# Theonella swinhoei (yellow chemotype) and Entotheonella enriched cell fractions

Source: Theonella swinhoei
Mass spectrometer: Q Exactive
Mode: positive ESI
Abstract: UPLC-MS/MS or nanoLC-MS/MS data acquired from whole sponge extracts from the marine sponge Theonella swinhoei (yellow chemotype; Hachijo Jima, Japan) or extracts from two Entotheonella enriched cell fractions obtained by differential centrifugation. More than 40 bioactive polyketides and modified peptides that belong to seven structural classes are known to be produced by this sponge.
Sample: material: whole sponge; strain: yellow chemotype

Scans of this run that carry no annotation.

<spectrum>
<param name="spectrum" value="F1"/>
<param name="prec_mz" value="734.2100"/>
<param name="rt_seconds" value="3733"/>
<x>157.1222 174.9922 175.1330 184.0733 187.0752 223.0633 225.0427 227.2003 233.1746 285.0087 286.0090 287.0062 299.0613 300.0619 301.0591 355.0696 356.0703 359.0279</x>
<relInt>25 16 70 100 15 19 42 25 31 33 15 13 49 22 20 22 13 21</relInt>
</spectrum>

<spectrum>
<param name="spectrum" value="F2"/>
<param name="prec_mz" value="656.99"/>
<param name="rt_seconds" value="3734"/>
<x>157.1224 175.1330 227.2005 233.1744 252.2682 264.2685 265.2517 265.2726 270.2784 282.2789 283.2824 296.2939 300.2893 301.2922 620.5964 621.6027 638.6086 639.6106</x>
<relInt>12 26 5 13 14 54 15 10 6 100 23 4 38 9 19 10 17 9</relInt>
</spectrum>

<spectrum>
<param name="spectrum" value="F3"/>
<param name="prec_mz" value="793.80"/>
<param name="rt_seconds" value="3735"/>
<x>173.1539 175.1329 176.1361 184.0734 187.1690 201.1848 215.1995 227.2012 229.2158 233.1745 234.1776 265.2523 283.2625 285.2784 286.2818 291.2166 303.2892 369.3727</x>
<relInt>2 21 2 8 3 3 3 3 2 9 2 2 2 100 19 2 3 5</relInt>
</spectrum>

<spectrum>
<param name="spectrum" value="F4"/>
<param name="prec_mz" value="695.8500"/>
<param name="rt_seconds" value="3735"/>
<x>149.0233 157.0860 157.1223 175.1329 176.1360 233.1747 278.2841 296.2946 314.3054 439.1504 447.2921 505.3346 563.3776 565.2896 566.2924 585.4421 621.4230 679.4609</x>
<relInt>50 15 40 100 12 51 26 37 16 14 15 11 12 28 15 12 13 10</relInt>
</spectrum>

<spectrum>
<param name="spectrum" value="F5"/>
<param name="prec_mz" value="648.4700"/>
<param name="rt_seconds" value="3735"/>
<x>227.2002 228.2040 233.1745 234.1781 251.1852 255.2314 259.2430 264.2676 278.2848 291.2159 309.2267 349.2599 363.2884 367.2683 425.3105 505.3333 563.3752 621.4171</x>
<relInt>40 7 100 15 10 6 6 8 18 23 13 7 10 9 4 10 10 9</relInt>
</spectrum>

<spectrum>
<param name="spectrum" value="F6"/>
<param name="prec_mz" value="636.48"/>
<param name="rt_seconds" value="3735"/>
<x>133.0860 149.0234 157.1224 159.1379 171.1014 173.1174 175.1329 176.1363 215.1644 227.1999 233.1747 234.1777 251.1847 291.2145 309.2268 367.2697 425.3099 603.5351</x>
<relInt>8 27 38 13 5 6 100 9 5 7 47 6 7 10 6 8 6 5</relInt>
</spectrum>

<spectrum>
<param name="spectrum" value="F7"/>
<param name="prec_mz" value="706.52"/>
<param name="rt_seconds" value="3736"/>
<x>149.0236 157.1224 175.1329 176.1365 184.0734 199.1691 227.2006 233.1742 312.3259 327.0779 328.0807 453.2183 454.2202 468.4062 509.2800 579.3622 580.3646 635.4214</x>
<relInt>14 45 100 8 65 8 53 31 23 75 13 57 20 11 9 28 11 14</relInt>
</spectrum>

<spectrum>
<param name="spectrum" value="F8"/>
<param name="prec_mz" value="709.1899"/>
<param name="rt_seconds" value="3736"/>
<x>149.0233 157.1224 159.1381 175.1329 176.1363 184.0735 227.2005 228.2044 233.1745 251.1847 291.2161 312.3256 509.2814 543.3987 597.4429 598.4466 599.4581 635.4236</x>
<relInt>11 37 10 100 12 10 53 10 43 7 10 26 8 9 27 16 41 12</relInt>
</spectrum>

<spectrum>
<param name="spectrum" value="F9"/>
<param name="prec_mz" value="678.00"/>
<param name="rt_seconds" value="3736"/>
<x>149.0238 157.1225 175.1329 233.1745 339.2994 383.0868 439.1494 439.2034 440.1515 495.2659 509.2267 510.2294 511.2414 551.3292 565.2899 566.2916 567.2866 607.3895</x>
<relInt>13 30 77 39 14 57 100 14 29 98 41 15 14 55 99 47 15 15</relInt>
</spectrum>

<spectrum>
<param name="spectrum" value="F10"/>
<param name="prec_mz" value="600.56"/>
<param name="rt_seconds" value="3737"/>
<x>135.1166 137.1324 149.0234 149.1325 157.1223 175.1329 233.1749 239.2370 251.2364 313.2735 314.2762 325.2734 326.2773 327.2890 328.2920 565.5190 566.5230 567.5240</x>
<relInt>7 10 9 6 16 37 15 9 6 47 13 100 26 53 17 60 33 7</relInt>
</spectrum>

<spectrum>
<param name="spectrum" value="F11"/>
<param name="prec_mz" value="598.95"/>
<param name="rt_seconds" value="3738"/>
<x>135.1169 137.1326 149.0234 151.1482 157.1223 175.1329 233.1746 233.2255 239.2361 251.2370 313.2734 325.2733 326.2767 327.2886 328.2931 563.5397 565.5188 579.5316</x>
<relInt>7 8 15 5 17 35 14 5 5 6 34 100 25 58 8 6 55 7</relInt>
</spectrum>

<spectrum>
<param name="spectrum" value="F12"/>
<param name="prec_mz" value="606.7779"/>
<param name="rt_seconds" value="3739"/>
<x>133.0861 149.0235 157.1224 159.1378 175.1329 176.1363 217.1048 233.1745 234.1790 251.1843 278.2836 291.2152 294.2786 309.2266 447.2943 505.3348 563.3787 604.5392</x>
<relInt>11 9 44 8 100 10 4 36 4 4 3 4 43 8 4 4 4 4</relInt>
</spectrum>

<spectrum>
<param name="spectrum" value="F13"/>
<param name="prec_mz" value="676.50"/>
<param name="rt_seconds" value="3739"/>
<x>149.0233 157.1223 159.1377 175.1329 176.1366 233.1745 339.3003 349.2910 383.0862 384.0896 439.1490 440.1520 505.3338 509.2277 510.2299 565.2898 566.2930 621.4214</x>
<relInt>16 36 6 85 9 34 18 6 43 10 81 20 7 38 13 100 32 7</relInt>
</spectrum>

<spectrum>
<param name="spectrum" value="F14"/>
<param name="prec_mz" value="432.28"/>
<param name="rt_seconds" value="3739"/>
<x>90.0636 95.0859 98.9847 102.1283 108.0859 115.0756 117.0913 119.0858 131.0704 133.0860 134.0893 135.0813 149.0233 167.0333 175.1332 177.1121 178.1160 221.1389</x>
<relInt>6 2 10 2 2 2 6 4 4 100 7 2 18 2 2 17 2 2</relInt>
</spectrum>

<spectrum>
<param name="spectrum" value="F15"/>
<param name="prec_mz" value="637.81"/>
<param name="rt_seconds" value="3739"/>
<x>149.0233 157.1223 159.1380 171.1016 175.1329 176.1362 231.1590 233.1745 234.1777 251.1855 291.2159 309.2276 367.2713 389.2508 447.2932 505.3341 563.3777 621.4166</x>
<relInt>33 44 10 10 100 9 6 46 6 7 9 7 6 11 14 15 13 12</relInt>
</spectrum>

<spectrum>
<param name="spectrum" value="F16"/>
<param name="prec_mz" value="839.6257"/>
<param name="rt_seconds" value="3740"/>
<x>116.0790 117.0913 118.0946 130.1591 133.0860 149.0233 157.1223 159.1378 175.1329 176.1366 184.0733 191.1430 227.2005 233.1744 383.0865 509.2276 563.3745 679.4615</x>
<relInt>6 100 8 10 8 22 35 6 60 7 22 42 42 23 10 11 5 5</relInt>
</spectrum>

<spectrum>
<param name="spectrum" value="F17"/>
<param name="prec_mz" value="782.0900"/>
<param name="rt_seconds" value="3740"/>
<x>167.0341 175.1329 184.0735 227.2004 233.1745 255.2314 281.1718 291.2163 301.1409 393.2970 394.3007 413.2657 414.2680 505.3330 563.3766 621.4197 679.4577 737.5002</x>
<relInt>5 37 5 14 18 8 4 4 12 100 9 47 6 4 5 5 5 5</relInt>
</spectrum>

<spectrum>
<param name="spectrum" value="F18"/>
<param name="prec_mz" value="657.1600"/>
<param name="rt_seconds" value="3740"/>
<x>157.1222 175.1330 233.1745 252.2685 264.2683 265.2517 265.2726 266.2549 270.2789 282.2788 283.2822 300.2894 301.2922 356.3510 620.5971 621.5982 638.6086 639.6122</x>
<relInt>8 19 8 14 58 17 8 4 7 100 24 40 9 5 18 11 21 10</relInt>
</spectrum>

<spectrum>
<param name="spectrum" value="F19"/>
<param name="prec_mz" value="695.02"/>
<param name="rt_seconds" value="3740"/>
<x>149.0233 157.0860 157.1223 175.1329 176.1364 227.2003 233.1746 278.2839 291.2159 296.2946 314.3044 439.1496 447.2923 505.3347 563.3782 565.2907 566.2917 621.4177</x>
<relInt>52 18 38 100 11 12 46 22 10 35 11 10 10 9 9 17 9 11</relInt>
</spectrum>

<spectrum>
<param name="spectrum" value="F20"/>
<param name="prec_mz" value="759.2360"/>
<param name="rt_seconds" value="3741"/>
<x>157.1223 175.1329 184.0734 225.0426 227.2004 233.1747 285.0092 299.0614 355.0698 359.0282 505.3336 535.2421 591.3056 592.3088 621.4198 679.4594 737.5026 757.5187</x>
<relInt>26 75 100 13 24 37 13 31 13 19 10 22 85 35 11 13 13 13</relInt>
</spectrum>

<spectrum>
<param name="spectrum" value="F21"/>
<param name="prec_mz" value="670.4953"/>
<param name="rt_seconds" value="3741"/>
<x>149.0234 157.1224 159.1377 175.1330 176.1364 227.2005 233.1745 261.2573 283.2635 285.0091 286.0109 291.2164 299.0615 355.0701 359.0283 360.0284 361.0260 363.2894</x>
<relInt>43 36 8 100 8 48 49 8 10 23 10 10 14 16 13 11 13 10</relInt>
</spectrum>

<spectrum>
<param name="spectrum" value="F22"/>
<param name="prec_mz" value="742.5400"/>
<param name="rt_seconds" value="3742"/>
<x>157.1224 167.0554 175.1329 184.0736 223.0633 225.0427 233.1746 239.0944 285.0092 286.0099 299.0614 300.0618 301.0604 344.9756 355.0697 359.0282 360.0277 413.2663</x>
<relInt>34 19 88 30 16 40 38 13 63 15 100 27 19 16 47 46 16 17</relInt>
</spectrum>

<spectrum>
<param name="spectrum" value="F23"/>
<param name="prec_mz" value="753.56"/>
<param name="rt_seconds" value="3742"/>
<x>157.1225 159.1379 175.1330 176.1365 225.0430 227.2005 233.1747 285.0096 291.2157 299.0618 355.0704 359.0283 447.2942 505.3357 563.3756 621.4155 679.4606 737.5014</x>
<relInt>36 10 100 10 17 52 50 14 10 20 12 9 10 12 11 12 12 12</relInt>
</spectrum>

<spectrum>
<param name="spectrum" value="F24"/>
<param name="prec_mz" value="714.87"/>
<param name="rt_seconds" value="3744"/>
<x>149.0235 149.0445 157.1224 175.1330 176.1364 223.0642 225.0428 227.2005 233.1747 285.0094 286.0100 291.2167 299.0616 300.0621 301.0593 355.0700 356.0705 359.0282</x>
<relInt>32 13 39 100 13 12 26 26 49 46 13 13 59 14 13 34 11 30</relInt>
</spectrum>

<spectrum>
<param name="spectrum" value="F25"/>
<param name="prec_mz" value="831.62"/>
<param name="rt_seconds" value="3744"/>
<x>175.1330 176.1363 184.0733 191.1428 225.0428 233.1746 239.0951 285.0089 285.2782 291.2165 299.0618 307.2619 309.2269 311.2946 355.0696 356.0706 359.0272 413.2668</x>
<relInt>100 10 26 10 16 50 13 16 9 11 29 10 10 10 15 9 13 19</relInt>
</spectrum>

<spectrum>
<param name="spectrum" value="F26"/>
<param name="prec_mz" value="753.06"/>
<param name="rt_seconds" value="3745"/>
<x>157.1223 159.1380 175.1329 176.1365 225.0426 227.2005 228.2042 233.1747 285.0096 291.2166 299.0615 309.2262 359.0275 367.2689 447.2921 505.3333 621.4156 737.5012</x>
<relInt>39 10 100 10 14 58 9 49 11 12 16 8 9 8 9 10 10 9</relInt>
</spectrum>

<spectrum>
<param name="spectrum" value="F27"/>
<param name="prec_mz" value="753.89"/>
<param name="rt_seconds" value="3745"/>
<x>157.1224 159.1379 175.1329 176.1364 225.0426 227.2005 228.2042 233.1744 285.0093 291.2167 299.0610 389.2496 447.2902 505.3324 563.3784 621.4163 679.4581 737.4959</x>
<relInt>40 9 100 11 13 53 10 49 8 10 14 9 13 10 13 9 15 10</relInt>
</spectrum>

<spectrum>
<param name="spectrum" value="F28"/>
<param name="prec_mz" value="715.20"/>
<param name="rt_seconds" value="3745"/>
<x>149.0233 157.1224 159.1380 175.1330 176.1364 187.0753 225.0430 225.0912 227.2005 233.1747 285.0093 286.0102 291.2163 299.0615 300.0622 309.2272 355.0700 359.0282</x>
<relInt>33 38 9 100 9 39 18 9 29 51 28 8 11 32 11 8 17 17</relInt>
</spectrum>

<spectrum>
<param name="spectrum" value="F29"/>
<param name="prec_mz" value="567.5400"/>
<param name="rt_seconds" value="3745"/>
<x>121.1015 123.1171 135.1170 137.1326 157.1224 175.1329 227.2006 233.1747 239.2368 257.2473 285.2429 311.2580 313.2735 325.2735 326.2759 341.3048 425.8267 551.5037</x>
<relInt>4 14 4 6 7 14 5 6 13 7 8 5 100 24 4 8 5 33</relInt>
</spectrum>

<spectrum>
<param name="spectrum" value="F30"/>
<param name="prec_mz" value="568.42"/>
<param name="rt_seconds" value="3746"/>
<x>123.1171 135.1169 137.1326 149.0234 157.1223 175.1329 227.2003 239.2370 257.2474 285.2428 311.2573 313.2735 314.2768 325.2736 326.2764 341.3052 551.5031 552.5065</x>
<relInt>14 4 7 7 6 13 8 12 8 9 5 100 18 18 6 7 29 10</relInt>
</spectrum>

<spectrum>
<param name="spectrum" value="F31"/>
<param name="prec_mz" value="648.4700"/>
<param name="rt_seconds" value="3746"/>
<x>227.2006 228.2035 233.1748 234.1789 251.1856 255.2311 278.2835 291.2151 309.2273 349.2577 357.2426 367.2675 425.3096 447.2903 505.3347 551.5034 563.3723 621.4197</x>
<relInt>36 4 100 17 13 10 11 19 17 4 5 13 6 6 6 6 6 12</relInt>
</spectrum>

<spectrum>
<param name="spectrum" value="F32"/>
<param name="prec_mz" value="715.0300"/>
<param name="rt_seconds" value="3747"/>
<x>149.0235 157.1224 159.1380 175.1331 176.1367 187.0752 225.0429 227.2006 233.1747 285.0096 286.0099 291.2160 299.0616 300.0622 355.0698 359.0285 367.2677 563.3752</x>
<relInt>34 39 8 100 11 23 17 27 47 29 8 11 30 11 17 15 8 9</relInt>
</spectrum>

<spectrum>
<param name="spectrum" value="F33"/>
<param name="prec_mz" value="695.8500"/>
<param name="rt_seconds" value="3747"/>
<x>149.0234 157.0861 157.1224 159.1381 175.1330 176.1362 227.2005 233.1747 278.2841 291.2162 296.2942 389.2526 447.2935 505.3357 563.3763 565.2910 621.4216 679.4617</x>
<relInt>48 16 40 8 100 11 11 46 18 13 25 12 15 10 13 11 10 12</relInt>
</spectrum>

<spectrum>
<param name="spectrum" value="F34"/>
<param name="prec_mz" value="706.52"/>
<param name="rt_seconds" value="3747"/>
<x>149.0235 157.1223 159.1380 175.1330 176.1366 184.0735 227.2006 233.1748 312.3263 313.2735 327.0779 328.0811 453.2187 454.2216 468.4052 482.4200 579.3709 635.4282</x>
<relInt>23 40 11 100 11 59 69 42 10 11 39 10 33 11 9 13 13 9</relInt>
</spectrum>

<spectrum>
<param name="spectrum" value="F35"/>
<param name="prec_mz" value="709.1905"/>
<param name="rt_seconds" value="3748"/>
<x>149.0234 157.1224 159.1380 173.1178 175.1330 176.1363 184.0736 227.2006 228.2039 233.1746 234.1783 291.2161 309.2260 543.3969 591.4953 597.4429 598.4490 599.4578</x>
<relInt>11 39 9 6 100 9 9 55 8 46 6 12 6 6 13 20 8 25</relInt>
</spectrum>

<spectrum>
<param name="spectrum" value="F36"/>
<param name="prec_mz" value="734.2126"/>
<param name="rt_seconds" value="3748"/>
<x>157.1224 174.9925 175.1331 184.0735 187.0755 223.0636 225.0428 226.0432 227.2005 233.1747 285.0089 287.0071 299.0618 300.0621 301.0591 355.0704 359.0284 360.0281</x>
<relInt>35 16 87 100 23 21 43 15 34 41 32 13 50 21 22 20 20 13</relInt>
</spectrum>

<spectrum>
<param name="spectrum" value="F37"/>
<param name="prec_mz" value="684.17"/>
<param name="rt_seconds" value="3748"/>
<x>149.0234 157.1226 159.1384 175.1330 225.0430 233.1748 291.2163 299.0622 355.0696 359.0285 360.0276 446.3813 460.3629 495.2660 496.2681 497.2765 552.3300 679.4556</x>
<relInt>66 42 13 100 12 48 11 11 10 22 10 18 9 8 25 11 10 10</relInt>
</spectrum>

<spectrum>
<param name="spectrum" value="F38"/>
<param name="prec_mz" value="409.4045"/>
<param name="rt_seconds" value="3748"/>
<x>57.0708 67.0550 69.0707 71.0863 81.0706 83.0862 85.1019 95.0861 97.1018 107.0860 109.1017 111.1174 121.1015 135.1170 149.0235 149.1325 150.0268 167.0340</x>
<relInt>12 1 3 16 2 3 2 3 3 1 2 1 2 2 100 1 10 5</relInt>
</spectrum>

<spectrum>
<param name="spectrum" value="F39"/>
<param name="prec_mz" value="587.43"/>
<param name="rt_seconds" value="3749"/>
<x>123.1171 137.1325 151.1482 165.1644 175.1328 221.2266 239.2369 240.2400 257.2472 285.2422 313.2735 314.2770 315.2783 325.2733 341.3037 551.5037 552.5073 553.5107</x>
<relInt>7 4 1 1 2 2 14 3 6 4 100 23 3 2 4 49 22 6</relInt>
</spectrum>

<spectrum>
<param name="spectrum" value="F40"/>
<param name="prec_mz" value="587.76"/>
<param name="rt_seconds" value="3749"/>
<x>123.1171 137.1326 151.1484 165.1636 175.1330 221.2263 239.2370 240.2406 257.2470 285.2430 313.2735 314.2769 315.2794 341.3051 342.3090 551.5035 552.5069 553.5118</x>
<relInt>8 4 2 2 3 2 15 3 6 5 100 26 3 5 2 52 26 6</relInt>
</spectrum>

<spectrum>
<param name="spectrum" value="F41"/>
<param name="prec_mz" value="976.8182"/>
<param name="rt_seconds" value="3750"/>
<x>71.0864 81.0706 83.0862 85.1019 95.0861 109.1016 117.0913 149.0235 150.0268 167.0340 313.2736 551.5043</x>
<relInt>13 2 2 2 3 2 1 100 9 12 4 1</relInt>
</spectrum>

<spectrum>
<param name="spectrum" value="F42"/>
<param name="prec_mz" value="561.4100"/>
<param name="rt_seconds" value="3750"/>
<x>157.1225 159.1380 171.0993 172.0937 173.0786 175.1331 176.1361 233.1742 251.1853 291.2148 294.2794 299.2581 300.2606 301.1416 367.2678 413.2657 414.2702 505.3331</x>
<relInt>31 4 55 14 40 70 9 30 4 4 32 18 19 20 4 100 4 8</relInt>
</spectrum>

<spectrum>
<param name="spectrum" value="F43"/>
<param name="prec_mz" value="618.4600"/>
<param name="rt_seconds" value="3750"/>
<x>133.0862 149.0240 157.1224 158.1263 159.1379 175.1330 176.1366 227.2003 233.1747 251.1848 291.2169 309.2274 313.2730 389.2515 447.2899 505.3329 551.5026 563.3762</x>
<relInt>3 10 51 6 10 100 11 11 47 6 8 7 12 6 8 9 8 8</relInt>
</spectrum>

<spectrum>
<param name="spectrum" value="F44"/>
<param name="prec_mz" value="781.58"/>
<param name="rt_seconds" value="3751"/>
<x>167.0339 175.1330 176.1363 184.0733 227.2005 228.2040 233.1748 255.2321 281.1727 301.1409 393.2973 413.2662 447.2924 505.3380 563.3766 621.4207 679.4551 737.5054</x>
<relInt>5 25 3 5 16 3 12 6 3 10 100 47 3 3 3 3 3 3</relInt>
</spectrum>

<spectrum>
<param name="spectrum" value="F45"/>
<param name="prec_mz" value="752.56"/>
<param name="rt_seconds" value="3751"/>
<x>157.1223 159.1382 175.1330 176.1362 187.0752 223.0634 225.0425 227.2004 228.2042 233.1746 234.1786 251.1851 285.0093 291.2152 299.0614 355.0693 359.0273 367.2677</x>
<relInt>37 10 100 12 9 6 10 53 8 51 6 8 11 10 13 7 8 8</relInt>
</spectrum>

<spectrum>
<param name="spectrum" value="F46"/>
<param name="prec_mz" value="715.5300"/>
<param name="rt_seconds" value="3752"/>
<x>149.0234 149.1326 157.1223 159.1375 175.1330 176.1366 187.0754 225.0424 225.0914 227.1068 227.2003 233.1748 285.0097 291.2164 299.0624 359.0264 389.2501 563.3763</x>
<relInt>30 12 39 11 100 11 64 10 13 9 26 46 14 12 18 11 11 12</relInt>
</spectrum>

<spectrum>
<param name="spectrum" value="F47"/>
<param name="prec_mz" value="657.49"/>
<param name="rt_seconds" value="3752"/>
<x>149.0234 157.1222 159.1380 175.1331 176.1362 227.2007 233.1746 264.2686 265.2471 282.2790 283.2826 291.2163 300.2892 301.2931 447.2913 505.3318 563.3759 621.4192</x>
<relInt>9 42 10 100 10 15 44 36 9 59 16 9 26 9 12 12 11 10</relInt>
</spectrum>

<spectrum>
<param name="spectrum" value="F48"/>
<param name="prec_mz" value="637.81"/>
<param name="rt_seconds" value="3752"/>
<x>149.0234 157.1224 159.1379 171.1017 173.1176 175.1330 176.1366 233.1747 260.2375 261.2399 291.2164 309.2276 367.2682 389.2517 447.2932 505.3343 563.3700 621.4189</x>
<relInt>30 39 9 8 6 100 8 46 8 9 9 7 7 11 10 12 7 11</relInt>
</spectrum>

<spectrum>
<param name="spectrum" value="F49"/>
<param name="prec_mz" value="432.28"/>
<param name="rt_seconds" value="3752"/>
<x>90.0636 95.0860 98.9846 99.0809 108.0862 115.0755 117.0913 119.0858 131.0706 133.0860 134.0894 135.0807 149.0234 157.1224 167.0339 177.1122 178.1163 328.1791</x>
<relInt>6 2 13 2 2 3 6 4 3 100 7 2 21 2 3 19 2 2</relInt>
</spectrum>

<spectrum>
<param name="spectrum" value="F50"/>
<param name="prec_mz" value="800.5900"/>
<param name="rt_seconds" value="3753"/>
<x>167.0338 168.0371 175.1333 184.0734 233.1753 275.1436 279.1589 299.0609 299.7796 366.0350 517.7726 585.1011 791.1075</x>
<relInt>100 9 12 30 3 1 2 2 1 2 2 2 2</relInt>
</spectrum>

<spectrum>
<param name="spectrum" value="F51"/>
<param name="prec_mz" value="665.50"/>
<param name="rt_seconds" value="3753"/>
<x>149.0232 157.1224 159.1380 175.1329 176.1366 227.2004 233.1745 311.2938 359.0277 383.1397 439.2029 440.2064 495.2658 496.2691 497.2718 505.3343 551.3286 552.3303</x>
<relInt>4 18 5 42 4 12 16 6 16 12 45 17 100 51 11 4 16 9</relInt>
</spectrum>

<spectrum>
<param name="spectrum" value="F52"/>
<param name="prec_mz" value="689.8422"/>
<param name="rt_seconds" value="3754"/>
<x>149.0234 157.1223 159.1380 175.1329 176.1363 227.2004 233.1745 291.2159 313.2735 325.2846 327.0764 335.2693 341.3050 353.3163 363.2996 439.1485 452.4097 579.2955</x>
<relInt>38 35 10 100 10 34 52 10 18 9 7 9 8 21 8 9 10 9</relInt>
</spectrum>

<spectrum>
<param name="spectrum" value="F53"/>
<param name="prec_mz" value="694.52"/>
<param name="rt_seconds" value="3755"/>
<x>149.0234 157.0863 157.1224 159.1380 167.0340 175.1330 176.1366 227.2007 233.1747 251.1849 278.2842 291.2168 296.2947 314.3053 367.2699 413.2648 660.6296 678.6371</x>
<relInt>46 18 40 9 9 100 8 13 45 7 19 11 30 9 8 8 9 8</relInt>
</spectrum>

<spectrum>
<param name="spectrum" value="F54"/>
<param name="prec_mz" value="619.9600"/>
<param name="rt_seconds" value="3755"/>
<x>133.0862 149.0234 157.1222 158.1259 159.1380 175.1330 176.1361 227.2008 229.1405 233.1742 234.1787 251.1853 291.2162 309.2271 389.2503 447.2941 505.3315 563.3757</x>
<relInt>7 9 52 4 11 100 9 17 7 40 9 7 9 7 8 13 9 13</relInt>
</spectrum>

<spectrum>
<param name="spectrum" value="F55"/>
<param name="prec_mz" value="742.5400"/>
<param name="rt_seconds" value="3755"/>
<x>157.1224 167.0553 175.1329 184.0733 225.0427 227.2008 233.1744 285.0092 299.0612 300.0614 344.9751 355.0696 359.0278 413.2653 591.4963 592.4974 631.3366 632.3397</x>
<relInt>42 14 100 35 19 12 48 36 62 19 12 27 30 20 28 13 28 12</relInt>
</spectrum>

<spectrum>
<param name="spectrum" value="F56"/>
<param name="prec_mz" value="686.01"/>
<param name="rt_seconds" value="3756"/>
<x>149.0233 157.1224 167.0337 175.1329 225.0425 233.1744 278.2833 285.0106 296.2941 297.2985 299.0591 313.2722 314.3038 341.3052 359.0276 360.0281 446.3832 563.3777</x>
<relInt>87 38 14 100 12 45 12 10 26 6 12 22 6 6 20 6 11 6</relInt>
</spectrum>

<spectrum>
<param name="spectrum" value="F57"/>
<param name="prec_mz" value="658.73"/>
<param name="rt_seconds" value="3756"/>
<x>145.1013 157.1223 159.1168 173.1327 175.1329 176.1365 227.2008 233.1745 264.2685 282.2791 283.2834 300.2887 313.2764 447.2922 505.3326 551.5048 563.3785 621.4174</x>
<relInt>10 35 9 9 100 9 10 42 15 38 14 13 22 18 18 17 15 15</relInt>
</spectrum>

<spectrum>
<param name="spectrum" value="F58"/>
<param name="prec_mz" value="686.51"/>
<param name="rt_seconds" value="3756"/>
<x>149.0233 157.1223 159.1383 167.0339 175.1328 233.1746 278.2836 285.0090 296.2948 297.2987 299.0616 313.2729 314.3063 341.3055 359.0266 360.0304 446.3850 551.5034</x>
<relInt>100 32 6 12 83 37 14 12 23 7 5 42 5 22 16 6 10 19</relInt>
</spectrum>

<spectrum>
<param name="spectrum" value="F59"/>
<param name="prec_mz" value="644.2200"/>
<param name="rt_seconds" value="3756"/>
<x>145.1012 149.0235 157.1222 159.1166 159.1378 173.1326 175.1329 201.1640 233.1747 291.2154 313.2477 313.2744 389.2501 447.2915 505.3344 551.5029 563.3765 621.4157</x>
<relInt>8 10 40 8 9 10 100 8 37 12 8 11 9 10 10 8 11 11</relInt>
</spectrum>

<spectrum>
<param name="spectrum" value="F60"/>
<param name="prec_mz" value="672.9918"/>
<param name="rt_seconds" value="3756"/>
<x>227.2004 228.2036 233.1745 234.1785 251.1843 255.2319 282.2782 284.2940 291.2160 309.2284 313.2742 341.3048 367.2695 425.3130 505.3334 551.5051 563.3793 621.4195</x>
<relInt>100 14 83 13 10 8 14 19 23 9 35 20 8 8 9 11 8 9</relInt>
</spectrum>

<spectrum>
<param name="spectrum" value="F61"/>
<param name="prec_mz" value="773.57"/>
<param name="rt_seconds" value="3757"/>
<x>175.1329 176.1358 184.0734 185.0772 233.1747 251.1855 291.2160 309.2272 367.2689 383.2042 384.2050 413.2653 414.2677 447.2921 592.6049 621.4240 679.4625 737.5014</x>
<relInt>41 4 100 3 21 3 4 3 3 11 3 8 3 3 4 4 3 4</relInt>
</spectrum>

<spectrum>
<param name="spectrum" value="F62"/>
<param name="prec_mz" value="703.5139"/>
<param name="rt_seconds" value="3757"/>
<x>149.0234 157.1223 175.1329 176.1363 227.2007 233.1746 291.2155 312.3257 313.2740 313.3289 327.0776 447.2936 453.2179 505.3341 563.3761 579.3600 621.4191 679.4609</x>
<relInt>40 42 100 12 10 43 10 59 13 15 26 16 26 14 14 16 16 17</relInt>
</spectrum>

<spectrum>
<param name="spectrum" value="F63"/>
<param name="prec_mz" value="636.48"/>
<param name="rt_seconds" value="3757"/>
<x>133.0860 149.0233 157.1223 159.1378 171.1018 173.1174 175.1329 176.1363 227.2003 233.1746 234.1776 243.2108 251.1849 260.2368 261.2405 291.2142 309.2264 367.2663</x>
<relInt>7 26 43 9 8 6 100 11 6 41 6 6 6 31 7 9 7 7</relInt>
</spectrum>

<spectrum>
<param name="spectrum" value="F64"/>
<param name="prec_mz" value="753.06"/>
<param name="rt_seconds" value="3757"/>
<x>157.1223 159.1378 175.1329 176.1362 225.0429 227.2004 228.2039 233.1745 291.2160 299.0610 309.2267 389.2500 447.2930 505.3337 563.3766 621.4179 679.4608 737.5013</x>
<relInt>36 10 100 10 8 54 9 49 11 9 8 8 11 11 11 10 10 11</relInt>
</spectrum>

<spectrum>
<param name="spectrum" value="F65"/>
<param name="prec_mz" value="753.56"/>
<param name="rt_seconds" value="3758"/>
<x>157.1223 159.1378 175.1329 176.1363 227.2004 228.2039 233.1746 251.1851 291.2165 299.0608 367.2684 389.2499 447.2930 505.3344 563.3773 621.4175 679.4599 737.4995</x>
<relInt>41 10 100 10 53 9 50 8 13 9 9 10 12 12 12 12 13 11</relInt>
</spectrum>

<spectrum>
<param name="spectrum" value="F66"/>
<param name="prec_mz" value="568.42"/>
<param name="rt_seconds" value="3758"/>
<x>123.1170 125.1325 137.1325 151.1480 157.1225 165.1638 175.1330 221.2264 239.2367 240.2401 257.2471 258.2501 313.2733 314.2766 325.2722 341.3038 551.5034 552.5071</x>
<relInt>11 2 5 2 1 2 2 2 12 2 8 1 100 17 2 2 22 8</relInt>
</spectrum>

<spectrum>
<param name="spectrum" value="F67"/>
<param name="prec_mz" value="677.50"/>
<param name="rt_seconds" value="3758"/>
<x>149.0235 157.1223 159.1378 173.1172 175.1329 176.1363 233.1745 251.1854 309.2271 383.0854 439.1488 440.1510 447.2925 509.2273 563.3778 565.2896 566.2914 621.4250</x>
<relInt>15 38 7 7 100 11 42 7 7 16 27 9 9 11 8 27 11 8</relInt>
</spectrum>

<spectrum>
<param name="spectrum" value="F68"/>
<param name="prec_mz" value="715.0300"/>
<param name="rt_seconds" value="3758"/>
<x>149.0234 157.1223 159.1380 175.1330 176.1363 187.0753 225.0910 227.2004 233.1746 251.1856 291.2164 299.0615 309.2272 447.2904 505.3344 563.3778 621.4214 679.4590</x>
<relInt>34 43 10 100 10 14 9 28 47 8 10 9 8 8 8 9 8 10</relInt>
</spectrum>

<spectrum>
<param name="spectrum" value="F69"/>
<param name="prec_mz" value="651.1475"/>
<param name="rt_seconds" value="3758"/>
<x>149.0235 157.1223 158.1256 159.1379 171.1381 173.1173 175.1329 176.1363 215.1631 227.2009 233.1745 234.1783 251.1849 291.2160 309.2270 313.2731 343.0548 367.2682</x>
<relInt>16 42 4 10 6 4 100 8 4 9 46 5 5 9 5 5 7 6</relInt>
</spectrum>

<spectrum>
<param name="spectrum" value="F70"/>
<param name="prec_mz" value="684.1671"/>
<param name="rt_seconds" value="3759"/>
<x>149.0234 157.1223 159.1378 175.1329 176.1361 225.0422 233.1745 278.2841 285.0099 296.2946 297.2970 299.0609 314.3057 355.0694 359.0276 446.3846 497.2752 679.4603</x>
<relInt>74 46 12 100 10 12 44 31 13 46 10 11 17 11 30 16 12 10</relInt>
</spectrum>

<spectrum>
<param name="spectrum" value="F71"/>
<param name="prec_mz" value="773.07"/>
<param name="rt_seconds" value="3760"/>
<x>173.1172 175.1329 176.1362 184.0734 233.1747 234.1772 283.2627 291.2161 301.1400 309.2274 311.2933 367.2686 383.2029 413.2654 535.2410 551.5047 592.6049 679.4566</x>
<relInt>5 68 7 100 35 5 5 7 5 6 5 5 13 16 6 5 6 5</relInt>
</spectrum>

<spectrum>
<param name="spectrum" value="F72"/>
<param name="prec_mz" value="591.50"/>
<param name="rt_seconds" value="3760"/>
<x>133.0857 149.0228 157.1224 159.1377 175.1328 176.1357 233.1743 239.0950 285.0092 299.0618 313.2704 314.2751 315.2778 355.0700 385.2254 418.9908 554.5085 591.4922</x>
<relInt>5 14 33 7 73 7 26 17 44 20 13 10 9 23 4 4 11 100</relInt>
</spectrum>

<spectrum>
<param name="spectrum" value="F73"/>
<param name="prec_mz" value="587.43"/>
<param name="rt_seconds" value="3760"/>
<x>123.1171 125.1325 137.1325 151.1485 157.1225 165.1637 175.1331 221.2270 239.2369 240.2398 257.2472 285.2436 313.2735 314.2769 315.2800 551.5037 552.5070 553.5106</x>
<relInt>7 1 4 1 1 2 2 2 14 3 6 1 100 26 3 43 19 4</relInt>
</spectrum>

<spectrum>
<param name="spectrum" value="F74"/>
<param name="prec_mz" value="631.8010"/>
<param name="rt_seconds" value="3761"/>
<x>133.0861 149.0233 157.1224 159.1379 175.1330 176.1363 227.2009 233.1747 251.1852 260.2370 291.2170 313.2769 389.2488 413.2656 447.2910 505.3345 551.5057 621.4173</x>
<relInt>6 38 43 10 100 11 7 40 5 25 7 10 6 9 8 9 5 6</relInt>
</spectrum>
